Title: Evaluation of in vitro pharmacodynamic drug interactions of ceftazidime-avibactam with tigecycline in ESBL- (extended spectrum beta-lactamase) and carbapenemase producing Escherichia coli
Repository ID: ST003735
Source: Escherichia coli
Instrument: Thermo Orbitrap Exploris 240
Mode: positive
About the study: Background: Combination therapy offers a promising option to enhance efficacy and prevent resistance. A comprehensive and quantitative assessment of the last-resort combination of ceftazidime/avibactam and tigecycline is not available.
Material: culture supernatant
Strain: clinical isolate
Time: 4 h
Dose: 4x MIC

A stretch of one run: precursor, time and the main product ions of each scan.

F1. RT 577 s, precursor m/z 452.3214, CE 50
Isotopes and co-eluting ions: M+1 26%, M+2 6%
**top** 80.108, 129.150, 311.890, 378.233

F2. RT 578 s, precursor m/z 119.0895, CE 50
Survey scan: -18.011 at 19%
**top** 46.105, 55.481, 87.248, 119.090

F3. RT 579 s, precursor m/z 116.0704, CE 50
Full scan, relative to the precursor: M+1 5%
**top** 70.065
**mid** 116.071

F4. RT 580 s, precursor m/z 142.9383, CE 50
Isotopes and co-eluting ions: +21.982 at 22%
**top** 41.244, 42.162, 46.870, 47.654, 53.402, 62.221

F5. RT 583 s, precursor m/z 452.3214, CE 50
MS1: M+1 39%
**top** 228.417
**mid** 62.957, 63.263, 89.061, 104.725, 158.954

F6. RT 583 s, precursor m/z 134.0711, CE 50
**top** 134.071
**mid** 98.792, 108.741, 130.789

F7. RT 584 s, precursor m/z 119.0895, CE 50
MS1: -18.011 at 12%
**top** 40.390, 44.937, 45.180, 89.015, 103.991

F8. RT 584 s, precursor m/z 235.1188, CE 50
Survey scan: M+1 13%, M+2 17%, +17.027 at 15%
**top** 110.071, 235.121
**high** 70.065
**mid** 61.947, 224.738

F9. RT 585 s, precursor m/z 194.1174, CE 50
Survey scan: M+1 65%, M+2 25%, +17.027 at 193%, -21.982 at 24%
**top** 135.044
**high** 80.033, 100.982, 125.071

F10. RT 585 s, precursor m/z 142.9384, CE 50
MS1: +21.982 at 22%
**top** 54.329, 60.498, 73.087, 88.169

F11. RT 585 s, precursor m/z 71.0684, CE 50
**top** 71.068
**mid** 47.224

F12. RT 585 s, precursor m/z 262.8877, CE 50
**top** 70.065
**mid** 53.324, 77.586, 84.167, 228.422

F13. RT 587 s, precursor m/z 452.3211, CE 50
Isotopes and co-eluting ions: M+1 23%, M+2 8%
**top** 89.060, 131.065, 155.070
**high** 286.831, 440.656

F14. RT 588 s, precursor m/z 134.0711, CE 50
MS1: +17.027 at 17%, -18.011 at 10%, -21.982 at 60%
**top** 134.071
**mid** 42.796, 44.049, 57.336, 85.374

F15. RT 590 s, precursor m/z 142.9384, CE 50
**top** 41.485, 41.488, 42.879, 57.175, 91.033, 98.457

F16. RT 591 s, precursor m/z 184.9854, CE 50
**top** 52.575, 59.474, 67.988, 68.101, 76.041, 90.276, 92.281, 99.164, 161.260

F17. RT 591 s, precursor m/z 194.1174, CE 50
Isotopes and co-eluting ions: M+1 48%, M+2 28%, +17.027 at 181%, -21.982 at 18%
**top** 135.044
**high** 51.974, 65.025, 70.065, 104.983, 107.049, 194.116

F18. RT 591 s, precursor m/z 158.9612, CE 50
**top** 52.343, 55.219, 62.814, 129.088

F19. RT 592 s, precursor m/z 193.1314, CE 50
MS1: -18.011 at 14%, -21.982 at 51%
**top** 70.065
**mid** 47.441, 49.585, 54.527, 82.827, 115.977, 189.628

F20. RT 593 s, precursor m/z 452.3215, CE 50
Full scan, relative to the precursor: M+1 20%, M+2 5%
**top** 228.423
**mid** 66.241, 81.732, 84.806, 89.060, 113.491, 316.840

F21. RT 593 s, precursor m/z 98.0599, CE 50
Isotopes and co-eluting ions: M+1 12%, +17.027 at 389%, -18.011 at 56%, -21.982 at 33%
**top** 70.065
**high** 98.061

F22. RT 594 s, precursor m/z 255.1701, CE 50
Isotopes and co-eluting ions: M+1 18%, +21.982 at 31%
**top** 86.096, 255.169
**high** 70.065, 114.936

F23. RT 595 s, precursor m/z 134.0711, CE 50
**top** 134.071
**mid** 76.267, 81.589, 92.989, 94.538, 98.574, 107.553

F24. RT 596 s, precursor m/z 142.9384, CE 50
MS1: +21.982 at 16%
**top** 53.535, 62.475, 67.616, 74.994, 89.377, 96.294, 98.097, 140.776

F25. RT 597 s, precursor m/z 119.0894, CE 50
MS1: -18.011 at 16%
**top** 40.907, 43.999, 48.850, 75.256, 82.396, 88.734

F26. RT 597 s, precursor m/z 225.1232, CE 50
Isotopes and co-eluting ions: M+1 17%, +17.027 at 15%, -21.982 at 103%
**top** 58.065, 84.045, 86.097
**high** 81.044, 98.060, 111.056, 168.070, 173.815, 197.131, 225.126

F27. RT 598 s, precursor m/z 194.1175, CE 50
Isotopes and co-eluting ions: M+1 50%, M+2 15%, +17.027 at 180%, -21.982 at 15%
**top** 135.044
**high** 58.065, 107.050, 182.966, 194.117

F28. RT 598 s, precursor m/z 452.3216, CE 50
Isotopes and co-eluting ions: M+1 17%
**top** 228.409
**high** 228.440
**mid** 79.904, 89.060, 90.154, 121.511, 156.990

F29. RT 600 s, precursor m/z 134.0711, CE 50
**top** 134.071
**mid** 42.099, 51.083, 63.220, 84.778, 104.870, 106.420, 112.739

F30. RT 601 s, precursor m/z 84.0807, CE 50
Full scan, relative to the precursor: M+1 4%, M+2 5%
**top** 84.081
**mid** 56.049

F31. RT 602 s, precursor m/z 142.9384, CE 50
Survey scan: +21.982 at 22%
**top** 48.747, 59.371, 65.299, 86.209, 106.296

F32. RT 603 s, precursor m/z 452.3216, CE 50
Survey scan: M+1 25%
**top** 228.422
**high** 54.514, 66.848, 84.663, 84.719, 167.187, 268.707, 396.519

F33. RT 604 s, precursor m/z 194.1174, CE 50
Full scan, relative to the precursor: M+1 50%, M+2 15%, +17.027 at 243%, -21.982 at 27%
**top** 135.044
**high** 58.065, 194.117
**mid** 159.284, 184.247

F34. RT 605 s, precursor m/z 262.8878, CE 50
**top** 70.065
**mid** 228.419

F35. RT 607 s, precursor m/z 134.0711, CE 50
**top** 134.071
**mid** 44.090, 62.014, 66.276, 94.566, 111.612

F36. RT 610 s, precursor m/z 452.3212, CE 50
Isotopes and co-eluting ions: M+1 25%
**top** 228.426
**mid** 89.060, 111.198, 134.959, 194.567, 201.211, 375.483

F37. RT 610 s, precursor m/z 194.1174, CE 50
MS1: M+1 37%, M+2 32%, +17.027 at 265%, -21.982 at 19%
**top** 135.044
**high** 58.065, 107.049, 194.117

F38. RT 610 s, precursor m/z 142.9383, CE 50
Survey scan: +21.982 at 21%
**top** 41.918, 44.918, 45.982, 48.033, 51.916, 53.033, 56.964, 57.948, 63.071, 79.928, 86.039, 86.925, 87.085, 101.876, 104.117, 109.113, 132.871

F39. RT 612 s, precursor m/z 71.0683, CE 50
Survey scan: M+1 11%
**top** 71.068

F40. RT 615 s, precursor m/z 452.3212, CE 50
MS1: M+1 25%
**top** 228.428
**high** 228.398
**mid** 54.331, 76.132, 85.125, 98.629, 189.365, 328.250

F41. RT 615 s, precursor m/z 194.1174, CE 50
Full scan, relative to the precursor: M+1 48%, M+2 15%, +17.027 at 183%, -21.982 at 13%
**top** 135.044
**high** 44.116, 45.768, 58.065, 84.615, 90.700, 96.192, 194.117

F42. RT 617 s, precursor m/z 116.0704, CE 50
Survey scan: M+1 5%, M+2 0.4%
**top** 70.065
**mid** 116.071

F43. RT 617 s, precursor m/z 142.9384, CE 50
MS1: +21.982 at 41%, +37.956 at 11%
**top** 59.120, 79.834, 92.448

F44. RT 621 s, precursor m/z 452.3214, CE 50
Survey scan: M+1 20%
**top** 228.411
**mid** 53.521, 97.732, 114.248, 115.224, 184.445, 236.696

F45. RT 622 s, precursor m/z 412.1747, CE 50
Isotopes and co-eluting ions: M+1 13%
**top** 70.065
**high** 61.076, 173.915, 226.954

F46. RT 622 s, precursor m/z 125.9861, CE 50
**top** 70.065, 84.960
**high** 98.060, 98.944

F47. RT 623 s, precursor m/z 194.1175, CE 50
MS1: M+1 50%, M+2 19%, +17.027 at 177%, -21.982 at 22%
**top** 135.044
**high** 131.086, 144.150
**mid** 88.184

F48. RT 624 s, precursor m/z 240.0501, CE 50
**top** 154.050, 240.052
**high** 91.120, 109.141

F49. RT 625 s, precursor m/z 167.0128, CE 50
**top** 121.084
**mid** 41.174, 45.374, 69.854, 78.390, 102.185, 139.123

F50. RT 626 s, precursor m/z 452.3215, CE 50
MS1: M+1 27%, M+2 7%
**top** 107.086, 129.117, 209.915, 297.003

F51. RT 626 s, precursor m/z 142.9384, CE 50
**top** 69.466, 72.334, 131.159

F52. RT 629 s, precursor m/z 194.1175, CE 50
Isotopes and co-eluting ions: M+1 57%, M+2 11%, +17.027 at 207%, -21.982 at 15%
**top** 135.044
**high** 54.042, 58.022, 58.065, 106.967, 107.050, 107.913, 143.972, 148.112, 170.165

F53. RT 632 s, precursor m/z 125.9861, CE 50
**top** 84.960
**high** 70.065, 70.912, 98.060, 113.032

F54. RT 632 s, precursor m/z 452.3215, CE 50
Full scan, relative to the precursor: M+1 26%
**top** 140.148, 154.878, 155.070, 216.963, 264.010, 288.276

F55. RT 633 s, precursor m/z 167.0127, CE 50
**top** 121.084
**mid** 70.065, 84.103, 84.960

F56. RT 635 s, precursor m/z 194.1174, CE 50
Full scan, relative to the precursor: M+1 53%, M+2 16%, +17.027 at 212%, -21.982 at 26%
**top** 135.045, 148.112, 194.117
**high** 58.019, 58.065, 61.037, 107.049

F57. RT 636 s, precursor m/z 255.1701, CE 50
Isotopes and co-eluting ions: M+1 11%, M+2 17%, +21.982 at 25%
**top** 228.423
**high** 50.528, 50.728, 61.814, 74.208, 82.826, 95.079, 109.393, 131.239, 135.975, 152.547, 227.394

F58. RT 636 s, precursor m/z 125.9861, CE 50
**top** 84.960
**high** 44.423, 78.546, 85.176, 89.475

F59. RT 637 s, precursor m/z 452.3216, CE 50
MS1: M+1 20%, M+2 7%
**top** 228.410
**high** 53.172, 89.060
**mid** 66.264, 173.070

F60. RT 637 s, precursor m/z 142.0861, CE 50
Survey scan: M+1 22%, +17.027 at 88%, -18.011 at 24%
**top** 70.065, 142.087
**mid** 54.628, 60.606, 61.595, 76.009, 116.443

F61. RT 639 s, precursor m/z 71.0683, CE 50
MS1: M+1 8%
**top** 71.068
**mid** 46.429

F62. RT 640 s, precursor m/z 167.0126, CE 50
**top** 121.084
**mid** 45.405, 46.244, 67.158, 84.960, 95.153, 102.799

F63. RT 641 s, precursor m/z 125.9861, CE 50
**top** 70.065, 84.960
**high** 112.024

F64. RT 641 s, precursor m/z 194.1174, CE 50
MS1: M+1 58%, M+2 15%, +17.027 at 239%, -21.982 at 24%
**top** 135.044
**high** 47.019, 58.065, 59.007

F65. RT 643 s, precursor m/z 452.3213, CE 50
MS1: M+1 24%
**top** 69.943, 89.060, 127.949, 155.069

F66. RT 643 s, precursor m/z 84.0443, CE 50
**top** 56.049, 84.044
**mid** 42.034

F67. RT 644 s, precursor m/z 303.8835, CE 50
**top** 91.054
**high** 58.065
**mid** 212.238

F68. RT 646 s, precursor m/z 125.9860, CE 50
**top** 70.065, 84.960
**high** 58.086, 98.060

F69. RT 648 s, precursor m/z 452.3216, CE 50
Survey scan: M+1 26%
**top** 74.961, 79.995, 155.070, 388.780, 439.348

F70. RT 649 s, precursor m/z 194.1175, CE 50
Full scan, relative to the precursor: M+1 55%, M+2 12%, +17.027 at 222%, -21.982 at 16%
**top** 135.044
**high** 44.629, 49.575, 71.172, 74.487, 107.050, 134.231

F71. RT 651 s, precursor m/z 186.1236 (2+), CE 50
**top** 70.065, 228.414
**high** 51.771, 64.263, 72.081, 94.652, 140.145, 142.955

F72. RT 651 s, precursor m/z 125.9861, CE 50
**top** 53.899, 63.569, 75.139

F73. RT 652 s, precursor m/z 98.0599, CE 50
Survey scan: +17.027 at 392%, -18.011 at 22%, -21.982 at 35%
**top** 70.065
**high** 98.060

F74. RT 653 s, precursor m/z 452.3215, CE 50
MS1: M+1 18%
**top** 228.424
**high** 70.200, 70.565, 74.498, 96.452, 97.555, 154.391, 178.111, 203.895
